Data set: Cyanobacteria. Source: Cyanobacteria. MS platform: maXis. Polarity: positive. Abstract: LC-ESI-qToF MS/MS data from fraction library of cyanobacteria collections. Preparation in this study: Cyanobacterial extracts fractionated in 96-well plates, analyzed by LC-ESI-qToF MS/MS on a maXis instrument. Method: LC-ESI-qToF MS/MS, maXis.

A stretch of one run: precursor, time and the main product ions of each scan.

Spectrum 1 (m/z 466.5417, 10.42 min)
major (25-100%) at m/z 108.0808 / 158.9700 / 214.2553 / 265.9631 / 283.1825 / 321.1870 / 329.0895 / 350.3492 / 362.9253 / 427.2801 / 428.2938 / 445.2870 / 447.2926 / 463.2851 / 463.3670 / 463.7767 / 464.2114 / 464.2864 / 464.7819.

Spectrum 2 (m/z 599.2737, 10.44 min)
major (25-100%) at m/z 127.0429 / 158.1228 / 185.1360 / 201.1057 / 226.9498 / 253.1144 / 265.9648 / 292.9609 / 299.0320 / 347.1635 / 365.6563 / 415.2419 / 425.2401 / 483.1660 / 483.7700 / 510.8423 / 523.2333 / 558.3543 / 595.3795 / 596.3848 / 597.3049 / 597.3868.

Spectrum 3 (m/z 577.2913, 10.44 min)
major (25-100%) at m/z 301.1742 / 420.2317 / 476.2274 / 503.2481 / 504.2519 / 549.2827 / 550.2879 / 575.2955 / 575.3502 / 575.3969 / 575.4331.
minor (0-25%) at m/z 174.0810 / 226.9925 / 302.1781 / 376.9043 / 406.2128 / 421.2362 / 449.1969 / 461.2083 / 475.2591 / 489.2200 / 541.3340.

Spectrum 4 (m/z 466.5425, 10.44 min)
major (25-100%) at m/z 109.0990 / 127.0765 / 128.9569 / 137.1286 / 141.1242 / 158.9624 / 165.1698 / 184.8843 / 214.2551 / 226.9655 / 231.0890 / 245.1158 / 265.9597 / 317.1793 / 379.2689 / 427.2833 / 463.3024 / 463.3966 / 463.7878 / 464.2668 / 464.3175 / 464.7739.

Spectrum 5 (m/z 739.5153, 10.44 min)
major (25-100%) at m/z 147.0415 / 164.0710 / 370.2390 / 662.4162 / 694.4437 / 695.4437 / 696.4446.
minor (0-25%) at m/z 133.1032 / 182.0348 / 183.0214 / 185.0165 / 218.0592 / 226.9510 / 236.2018 / 406.2180 / 408.2136 / 424.2286 / 430.9164 / 664.4144 / 697.4446 / 737.4958 / 739.5060.

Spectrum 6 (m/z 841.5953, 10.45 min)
major (25-100%) at m/z 226.9493 / 771.5367 / 841.5829.
minor (0-25%) at m/z 150.1300 / 158.9611 / 195.0692 / 200.0628 / 227.1905 / 294.9383 / 306.9098 / 362.9266 / 365.0743 / 425.4946 / 430.9171 / 469.9233 / 498.9030 / 566.8907 / 684.4818 / 702.8651 / 772.5460 / 773.5470 / 839.5727.

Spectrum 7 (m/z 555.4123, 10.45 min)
major (25-100%) at m/z 279.1935.
minor (0-25%) at m/z 226.9518 / 228.0823 / 243.1388 / 258.1454 / 271.1082 / 279.2698 / 280.1978 / 281.2043 / 284.9058 / 303.2180 / 362.9236 / 422.3351 / 470.1951 / 513.9645 / 516.5215 / 552.3482 / 553.2612 / 553.3326 / 553.3962 / 553.4645 / 553.6252.

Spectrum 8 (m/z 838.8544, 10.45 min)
major (25-100%) at m/z 158.9628 / 226.9496 / 430.9211 / 566.8901 / 634.8815 / 771.4821 / 771.5416 / 772.5430.
minor (0-25%) at m/z 219.2040 / 261.1215 / 298.9150 / 362.2353 / 498.9032 / 564.3100 / 564.7896 / 633.3801 / 702.4749 / 702.8687 / 704.3911 / 770.0451 / 772.4963 / 794.6087.

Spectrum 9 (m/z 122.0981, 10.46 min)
major (25-100%) at m/z 107.0715 / 122.0955.
minor (0-25%) at m/z 59.9693 / 66.9639 / 84.9296 / 92.0503 / 94.0643 / 103.9546 / 105.9601 / 106.0642 / 108.0735 / 118.0678 / 120.0768.

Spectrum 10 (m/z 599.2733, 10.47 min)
major (25-100%) at m/z 133.1078 / 197.0786 / 226.9504 / 246.1272 / 298.9218 / 340.3588 / 377.1747 / 411.2626 / 430.9229 / 431.9109 / 484.1859 / 498.9062 / 499.1997 / 530.3917 / 535.2432 / 554.9075 / 555.4092 / 558.8669 / 571.2863 / 596.3859 / 597.3054 / 597.3939.

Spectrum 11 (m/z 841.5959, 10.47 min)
major (25-100%) at m/z 158.9660 / 226.9501 / 771.4921.
minor (0-25%) at m/z 150.1251 / 218.1267 / 227.9501 / 265.9601 / 294.9383 / 359.9281 / 362.9238 / 368.1458 / 416.7662 / 533.0627 / 566.8854 / 566.9296 / 568.8580 / 608.9163 / 693.7032 / 702.8676 / 770.8495 / 771.5342 / 772.5451.

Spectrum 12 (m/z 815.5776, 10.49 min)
major (25-100%) at m/z 815.5659.
minor (0-25%) at m/z 158.9623 / 226.8336 / 226.9525 / 320.8642 / 323.1730 / 329.9672 / 352.8980 / 412.8343 / 441.2303 / 442.2887 / 442.3389 / 495.2366 / 503.2413 / 511.8414 / 533.4076 / 613.3348 / 695.4974 / 697.5406 / 745.4515 / 749.1622 / 813.5388.

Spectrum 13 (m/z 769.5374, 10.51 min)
major (25-100%) at m/z 226.9475 / 566.8843.
minor (0-25%) at m/z 158.9616 / 251.0971 / 295.1918 / 362.9224 / 419.0553 / 430.9142 / 474.9568 / 484.3547 / 498.8984 / 501.2587 / 582.9023 / 632.4111 / 634.8726 / 636.9790 / 702.8586 / 704.0289 / 753.5180 / 766.5570 / 767.4730 / 767.5218.

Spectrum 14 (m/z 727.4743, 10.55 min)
major (25-100%) at m/z 158.9641 / 160.9678 / 188.0905 / 226.9509 / 230.1237 / 241.1616 / 252.8743 / 265.9505 / 279.1853 / 282.0626 / 315.1463 / 320.8655 / 508.2743 / 516.3199 / 524.8309 / 547.3494 / 602.2034 / 634.4092 / 675.1892 / 682.6259 / 684.4874 / 724.5209.

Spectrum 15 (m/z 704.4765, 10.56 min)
major (25-100%) at m/z 158.9627 / 226.9485 / 362.9261 / 430.9111 / 668.4883.
minor (0-25%) at m/z 228.9724 / 265.9606 / 279.1927 / 337.8841 / 361.2342 / 397.2323 / 419.2435 / 431.9104 / 448.2575 / 498.9104 / 566.8999 / 659.5145 / 700.4885 / 701.3951 / 701.4868 / 702.4160 / 702.4990.

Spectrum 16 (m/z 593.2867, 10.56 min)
major (25-100%) at m/z 488.2119 / 503.2394 / 504.2482 / 549.2857.
minor (0-25%) at m/z 184.8863 / 252.8771 / 314.1692 / 321.8569 / 420.2299 / 421.2336 / 447.2659 / 450.2510 / 452.2194 / 453.2545 / 475.2387 / 521.2970 / 525.2772 / 550.2880 / 566.2898 / 590.3900 / 590.4400 / 591.4228.

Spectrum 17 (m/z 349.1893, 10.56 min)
major (25-100%) at m/z 142.9384 / 160.1310 / 213.1112 / 225.0679 / 235.0659 / 239.9213 / 285.3050 / 306.9893 / 335.1020 / 346.1548 / 347.1205 / 347.1776 / 347.2554.

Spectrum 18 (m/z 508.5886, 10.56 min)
major (25-100%) at m/z 214.1090 / 239.9521 / 256.2583 / 270.3179 / 270.9798 / 279.1894 / 284.2974 / 307.1288 / 317.2672 / 426.1877 / 437.2268 / 441.3008 / 442.8529 / 448.4832 / 449.7697 / 467.8104 / 469.7884 / 470.1983 / 492.5461 / 505.3000 / 505.3856 / 506.5577.

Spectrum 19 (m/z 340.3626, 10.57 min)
major (25-100%) at m/z 142.9384 / 147.0654 / 258.8872 / 270.2758 / 274.1540 / 298.3193 / 338.2244 / 338.3379.

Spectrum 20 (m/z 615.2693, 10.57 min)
major (25-100%) at m/z 613.3391.
minor (0-25%) at m/z 158.9645 / 159.0072 / 174.0833 / 184.8866 / 190.0835 / 205.0676 / 217.1133 / 233.1140 / 265.9675 / 347.7860 / 356.0824 / 362.9279 / 430.9013 / 441.2878 / 443.3850 / 461.4738 / 514.1934 / 559.3787 / 587.2266 / 612.3627 / 612.4169.

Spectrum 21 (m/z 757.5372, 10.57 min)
major (25-100%) at m/z 158.9610 / 181.9485 / 204.8853 / 211.0562 / 226.9506 / 263.1219 / 320.8682 / 391.1783 / 437.1958 / 469.9351 / 488.8734 / 504.2318 / 510.3283 / 536.6105 / 593.2637 / 594.2506 / 635.8656 / 637.4224 / 676.4536 / 713.0047 / 754.4800 / 755.4541.

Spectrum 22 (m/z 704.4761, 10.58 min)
major (25-100%) at m/z 158.9645 / 226.9517 / 362.9243 / 430.9170 / 498.9010 / 701.3993.
minor (0-25%) at m/z 301.1728 / 362.3338 / 431.2803 / 431.9190 / 448.2575 / 497.3333 / 566.8944 / 634.8870 / 652.4543 / 668.4822 / 669.4910 / 683.4811 / 684.4825 / 700.4899 / 701.5026 / 702.3939.

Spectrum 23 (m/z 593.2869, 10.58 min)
major (25-100%) at m/z 503.2427 / 504.2501 / 549.2877.
minor (0-25%) at m/z 184.8876 / 388.8570 / 405.2041 / 420.2289 / 421.2346 / 452.2204 / 460.2269 / 477.2571 / 478.2737 / 489.2169 / 491.2414 / 521.3016 / 537.2513 / 547.2690 / 550.2869 / 552.3079 / 565.2740 / 590.4443 / 591.4424.

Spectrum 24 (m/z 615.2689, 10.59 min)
major (25-100%) at m/z 612.3889 / 613.3394.
minor (0-25%) at m/z 122.0915 / 205.9524 / 227.0342 / 243.9337 / 270.2402 / 277.1780 / 278.2128 / 301.1797 / 327.8372 / 362.9208 / 382.0177 / 441.2967 / 447.3843 / 457.8770 / 464.6780 / 476.9818 / 578.8795 / 579.4734 / 588.2407 / 611.9244.

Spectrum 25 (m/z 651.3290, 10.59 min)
major (25-100%) at m/z 578.2939 / 579.2969.
minor (0-25%) at m/z 107.9691 / 158.9628 / 159.1203 / 165.0136 / 184.9869 / 240.9068 / 372.2237 / 379.9277 / 452.2345 / 463.2169 / 478.2292 / 506.2456 / 550.2549 / 580.2834 / 585.2933 / 586.8753 / 605.2885 / 615.2563 / 647.9484 / 649.4546.

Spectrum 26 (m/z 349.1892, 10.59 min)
major (25-100%) at m/z 145.9574 / 151.0971 / 158.9597 / 204.1767 / 347.2225.

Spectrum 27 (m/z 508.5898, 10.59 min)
major (25-100%) at m/z 155.0716 / 156.0845 / 187.9766 / 189.0123 / 210.1120 / 232.1368 / 254.2775 / 298.3128 / 301.1645 / 306.8950 / 322.3395 / 381.1757 / 421.2556 / 438.2332 / 439.1586 / 441.2951 / 442.2926 / 505.3476 / 506.5681.
minor (0-25%) at m/z 127.0360 / 216.9406 / 506.3441.

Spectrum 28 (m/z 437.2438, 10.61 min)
major (25-100%) at m/z 158.9721 / 178.1191 / 224.9576 / 270.9734 / 282.3244 / 284.1734 / 287.0089 / 301.1730 / 315.1325 / 320.8617 / 356.2855 / 369.1923 / 371.1721 / 375.2478 / 395.7662 / 404.7973 / 406.6976 / 412.1788 / 434.2846 / 435.2298 / 435.2821 / 435.3129.

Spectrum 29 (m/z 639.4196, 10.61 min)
major (25-100%) at m/z 107.9688 / 147.0800 / 214.1149 / 226.9516 / 253.8713 / 265.9677 / 301.1786 / 376.2432 / 394.2116 / 419.2316 / 430.9114 / 434.9392 / 453.2930 / 467.2298 / 474.9320 / 507.2310 / 597.0782 / 602.4155 / 609.4164 / 636.9103 / 637.2794 / 637.4017.

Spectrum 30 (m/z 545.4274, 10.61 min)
major (25-100%) at m/z 94.0623 / 127.1100 / 209.0371 / 226.9487 / 272.1542 / 275.1999 / 297.1758 / 310.3148 / 379.9353 / 388.8517 / 419.2749 / 454.8028 / 461.7948 / 469.9872 / 480.5221 / 503.0663 / 509.2951 / 513.3231 / 529.3754 / 542.3250 / 542.3756 / 543.3123.

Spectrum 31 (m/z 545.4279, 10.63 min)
major (25-100%) at m/z 149.1284 / 184.8848 / 193.0772 / 205.1922 / 226.9520 / 242.9262 / 270.9873 / 276.9281 / 282.8115 / 350.7305 / 358.2513 / 399.2125 / 436.2830 / 443.3329 / 470.8051 / 481.2560 / 487.3324 / 520.8743 / 527.3719 / 531.4982 / 541.8493 / 543.3867.

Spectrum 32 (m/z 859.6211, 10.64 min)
major (25-100%) at m/z 441.2941 / 442.2973.
minor (0-25%) at m/z 58.9407 / 157.1198 / 158.9611 / 184.8885 / 226.9482 / 265.9609 / 298.9199 / 315.1552 / 320.8649 / 435.0243 / 438.4967 / 441.2400 / 443.2973 / 494.5692 / 620.4195.

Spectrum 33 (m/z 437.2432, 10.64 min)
major (25-100%) at m/z 133.0863 / 149.0239 / 166.0088 / 184.8868 / 252.8709 / 265.9631 / 301.1761 / 304.8679 / 315.1609 / 321.8671 / 370.8828 / 375.2730 / 399.2285 / 403.2751 / 406.7077.
minor (0-25%) at m/z 226.9490 / 230.0932 / 239.1410 / 320.8641 / 435.1941 / 435.2675 / 435.3508.

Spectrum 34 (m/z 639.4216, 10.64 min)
major (25-100%) at m/z 151.9636 / 226.9500 / 227.9530 / 275.1985 / 283.2507 / 287.1525 / 289.1763 / 291.2004 / 291.2310 / 301.1609 / 321.2396 / 362.9191 / 363.9252 / 430.8953 / 473.1054 / 482.5287 / 554.3014 / 562.3099 / 591.2729 / 636.4135 / 637.3271 / 637.3943.

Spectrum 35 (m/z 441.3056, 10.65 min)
major (25-100%) at m/z 226.9488 / 306.8926 / 315.1514 / 438.2347 / 438.4999 / 439.2765 / 439.5025.
minor (0-25%) at m/z 193.0636 / 238.9074 / 254.1337 / 264.8901 / 302.8768 / 308.9129 / 311.1066 / 379.9611 / 382.7985 / 400.0247 / 424.3293 / 439.0484 / 439.2356 / 439.3342 / 439.7771.

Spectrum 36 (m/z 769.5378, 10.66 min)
major (25-100%) at m/z 158.9631 / 226.9507 / 362.9233 / 566.8881 / 767.4999.
minor (0-25%) at m/z 135.1170 / 299.2025 / 349.1560 / 362.8397 / 419.2413 / 420.2495 / 430.9089 / 441.2925 / 498.9022 / 549.3395 / 563.8271 / 575.6349 / 634.8898 / 634.9356 / 765.5398 / 766.5026 / 767.4393.

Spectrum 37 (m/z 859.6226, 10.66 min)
major (25-100%) at m/z 441.2945 / 442.2987.
minor (0-25%) at m/z 226.9480 / 438.4970 / 443.3098.

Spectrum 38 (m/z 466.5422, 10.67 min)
major (25-100%) at m/z 127.1432 / 129.9843 / 155.1007 / 220.1025 / 226.9487 / 265.9630 / 275.0966 / 275.1626 / 276.7993 / 293.1672 / 302.1637 / 344.7222 / 352.7878 / 383.1607 / 419.3157 / 420.3166 / 423.1801 / 427.2832 / 463.7736 / 464.1914 / 464.3066 / 464.4805.

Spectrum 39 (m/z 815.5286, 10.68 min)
major (25-100%) at m/z 90.9783 / 158.9622 / 226.9501 / 301.1833 / 326.8721 / 327.2825 / 347.2411 / 389.8613 / 419.2238 / 435.3423 / 441.2903 / 490.3583 / 498.8837 / 498.9192 / 534.5661 / 540.8891 / 572.3329 / 599.8004 / 613.4377 / 765.5607 / 812.5439 / 813.5414.

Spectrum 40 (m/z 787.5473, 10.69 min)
major (25-100%) at m/z 226.9486 / 362.9250 / 787.5364.
minor (0-25%) at m/z 158.9697 / 159.9600 / 167.1117 / 207.0965 / 223.1435 / 225.0892 / 281.1820 / 327.2393 / 333.2760 / 414.2627 / 424.4685 / 478.5002 / 557.5546 / 575.3939 / 711.5236 / 738.4518 / 755.8936 / 771.5308 / 785.5131.

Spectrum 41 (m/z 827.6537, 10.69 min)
major (25-100%) at m/z 226.9500 / 409.3289 / 441.2969 / 442.2999.
minor (0-25%) at m/z 129.9826 / 283.9656 / 295.8874 / 297.1967 / 315.1582 / 320.8547 / 378.3389 / 405.9878 / 410.3264 / 414.7855 / 443.3056 / 472.9133 / 479.2057 / 493.3776 / 558.8477 / 565.0994 / 619.4071 / 647.9333.

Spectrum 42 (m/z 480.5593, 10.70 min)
major (25-100%) at m/z 441.2971 / 442.3005.
minor (0-25%) at m/z 151.1510 / 170.0525 / 200.1921 / 228.2621 / 240.1807 / 256.2905 / 258.3210 / 270.3080 / 271.3210 / 279.1931 / 284.3414 / 309.2361 / 362.6972 / 409.3322 / 410.2942 / 410.3338 / 443.3119 / 445.8029 / 448.0540 / 478.5160.

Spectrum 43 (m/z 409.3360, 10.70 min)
major (25-100%) at m/z 111.1227 / 133.0824 / 158.9612 / 204.9682 / 270.9769 / 303.1172 / 335.3284 / 345.1561 / 349.2951 / 362.8716 / 371.1644 / 407.1964 / 407.2661 / 407.4408.

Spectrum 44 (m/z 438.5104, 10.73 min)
major (25-100%) at m/z 176.1448 / 202.0172 / 232.9703 / 242.2877 / 252.8975 / 262.1114 / 301.1699 / 302.1738 / 303.1771 / 322.1521 / 345.9350 / 349.2152 / 378.3408 / 395.1430 / 398.2072 / 407.7159 / 435.2481 / 435.7387 / 436.4891.

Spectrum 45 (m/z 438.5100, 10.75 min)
major (25-100%) at m/z 129.9929 / 143.1040 / 151.0958 / 158.9533 / 160.9772 / 171.0101 / 216.9241 / 223.9379 / 251.9449 / 260.9003 / 269.1070 / 301.1745 / 315.1461 / 329.3605 / 333.1641 / 347.2418 / 352.3788 / 371.1656 / 385.0470 / 416.1044 / 436.2401 / 436.3501.

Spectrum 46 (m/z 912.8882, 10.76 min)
major (25-100%) at m/z 494.5583 / 495.5621.
minor (0-25%) at m/z 158.9613 / 189.0517 / 226.9470 / 239.0941 / 268.9569 / 312.8137 / 362.9280 / 416.3805 / 430.9045 / 480.5270 / 492.5482 / 496.5629 / 497.5910 / 508.5637 / 510.8463 / 581.2264 / 632.2466 / 741.4774 / 859.7855 / 909.5696.

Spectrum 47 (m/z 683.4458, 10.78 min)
major (25-100%) at m/z 257.1505 / 269.2062 / 281.1575 / 297.1822 / 303.1818 / 430.9042 / 439.8203 / 503.2604 / 552.3163 / 561.2476 / 564.2362 / 581.1589 / 618.7458 / 620.9410 / 638.0187 / 649.4565 / 680.4568 / 680.9265 / 680.9888 / 681.3306 / 681.4152 / 681.7629.

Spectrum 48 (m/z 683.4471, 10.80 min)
major (25-100%) at m/z 173.1103 / 213.1170 / 226.9460 / 242.9862 / 257.1001 / 265.1763 / 300.0578 / 346.7828 / 371.1603 / 381.0919 / 388.0158 / 399.3255 / 438.2409 / 440.1638 / 444.2235 / 460.2090 / 495.2809 / 525.9307 / 613.3123 / 681.4183 / 681.4697 / 681.9050.

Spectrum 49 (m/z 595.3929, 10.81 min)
major (25-100%) at m/z 135.0017 / 158.9569 / 189.0832 / 193.1913 / 252.8750 / 256.9725 / 274.0455 / 302.1403 / 325.2292 / 331.1700 / 347.1797 / 435.1880 / 458.8309 / 464.4157 / 510.2744 / 511.6826 / 524.8359 / 525.2769 / 589.0560 / 592.8783 / 593.2958 / 593.4474.

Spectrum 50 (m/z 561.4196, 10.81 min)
major (25-100%) at m/z 109.0780 / 155.1135 / 235.0925 / 236.1046 / 242.2948 / 328.0818 / 331.0627 / 371.3291 / 375.1203 / 391.1429 / 417.3181 / 424.2464 / 427.2773 / 434.2708 / 436.2599 / 447.2280 / 466.7477 / 530.3171 / 535.2549 / 544.4630 / 558.3614 / 559.4362.

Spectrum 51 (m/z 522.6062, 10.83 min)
major (25-100%) at m/z 133.0867 / 144.0612 / 186.8781 / 270.2816 / 270.3145 / 271.1519 / 284.3004 / 285.2939 / 298.3396 / 309.1793 / 352.8033 / 379.3761 / 388.8490 / 418.4284 / 436.4507 / 441.2977 / 485.2929 / 519.3099 / 519.3916 / 520.2492 / 520.3718 / 520.5752.

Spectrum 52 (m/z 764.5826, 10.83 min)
major (25-100%) at m/z 158.9631 / 163.1496 / 226.9502 / 249.1520 / 299.1962 / 325.2216 / 341.2469 / 367.2272 / 388.0547 / 395.3498 / 442.1867 / 450.7574 / 488.8861 / 509.4065 / 545.4474 / 635.4283 / 639.0860 / 693.5033 / 711.5235 / 712.5284 / 729.5270 / 730.5381.

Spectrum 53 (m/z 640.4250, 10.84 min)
major (25-100%) at m/z 107.0667 / 151.0674 / 158.9668 / 200.9527 / 226.9510 / 227.2137 / 265.9639 / 283.2633 / 333.2029 / 349.2273 / 393.2275 / 420.2217 / 426.4503 / 556.0925 / 564.0386 / 569.3105 / 570.3132 / 573.4627 / 621.3276 / 637.4723 / 638.4874 / 638.6825.

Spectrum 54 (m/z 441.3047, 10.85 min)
major (25-100%) at m/z 438.4999 / 439.5046.

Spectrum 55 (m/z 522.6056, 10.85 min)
major (25-100%) at m/z 176.0365 / 184.8951 / 270.3137 / 320.8589 / 388.8434 / 441.2917 / 455.3009 / 456.8417 / 481.3273 / 518.6283 / 519.5626 / 520.4338 / 520.5773.
minor (0-25%) at m/z 156.1334 / 253.8733 / 271.3228 / 383.7332 / 389.8434 / 431.8131 / 443.2904 / 455.3526 / 485.7959.

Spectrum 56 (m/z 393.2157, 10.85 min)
major (25-100%) at m/z 135.1168 / 158.9608 / 226.9593 / 263.1629 / 282.3164 / 327.1583 / 332.9727 / 347.3394 / 353.2024.

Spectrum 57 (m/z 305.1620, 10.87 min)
major (25-100%) at m/z 129.9844 / 303.1066.
minor (0-25%) at m/z 237.9639 / 303.1447.

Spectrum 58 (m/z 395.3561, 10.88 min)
major (25-100%) at m/z 393.2069.
minor (0-25%) at m/z 158.9590 / 167.0415 / 190.9675 / 215.0488 / 221.1313 / 226.9497 / 241.2357 / 262.0923 / 273.0602 / 276.1308 / 325.0166 / 359.1942 / 392.2802 / 393.3354.

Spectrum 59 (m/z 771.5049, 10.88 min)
major (25-100%) at m/z 226.9500 / 769.5133.
minor (0-25%) at m/z 158.9606 / 252.8820 / 257.0771 / 318.2029 / 362.9277 / 395.3470 / 427.1856 / 430.9137 / 431.9129 / 434.0333 / 439.5406 / 498.9041 / 499.9029 / 504.9413 / 566.8837 / 607.4849 / 631.8181 / 634.8779 / 702.8674 / 768.5013.

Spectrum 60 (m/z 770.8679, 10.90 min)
major (25-100%) at m/z 158.9645 / 226.9500 / 294.9340 / 362.9215 / 430.9186 / 498.9003 / 566.8913 / 634.8680.
minor (0-25%) at m/z 233.1746 / 265.9569 / 301.8600 / 395.3382 / 421.2385 / 469.9176 / 499.8918 / 531.8259 / 534.4040 / 637.4974 / 702.8578 / 767.4453 / 767.5157 / 768.5104.

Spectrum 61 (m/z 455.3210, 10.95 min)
major (25-100%) at m/z 164.0833 / 175.0114 / 184.8949 / 218.9226 / 227.1979 / 241.2693 / 252.8910 / 273.0565 / 315.1594 / 319.8019 / 384.7044 / 391.1765 / 407.7477 / 413.2664 / 421.7230 / 436.4782 / 437.4897 / 451.4771 / 452.2143 / 452.5324 / 453.2128 / 453.2912.

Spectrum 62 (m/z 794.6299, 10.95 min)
major (25-100%) at m/z 731.5427 / 732.5467 / 749.5503 / 750.5507 / 751.5598.
minor (0-25%) at m/z 226.9540 / 317.2104 / 319.2609 / 359.2852 / 493.3976 / 623.4835 / 641.4966 / 642.4783 / 651.5162 / 659.5017 / 660.4995 / 660.7899 / 677.5143 / 695.5148 / 713.5267 / 727.4611 / 733.5446.

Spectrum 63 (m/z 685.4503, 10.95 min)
major (25-100%) at m/z 683.4319.
minor (0-25%) at m/z 90.9758 / 144.9244 / 158.9576 / 226.9465 / 263.0949 / 271.1588 / 287.1389 / 293.1735 / 305.1667 / 325.0770 / 379.9061 / 416.9585 / 430.2343 / 430.9106 / 458.2578 / 494.5531 / 509.5529 / 517.9166 / 548.4665 / 623.4023 / 667.5338.
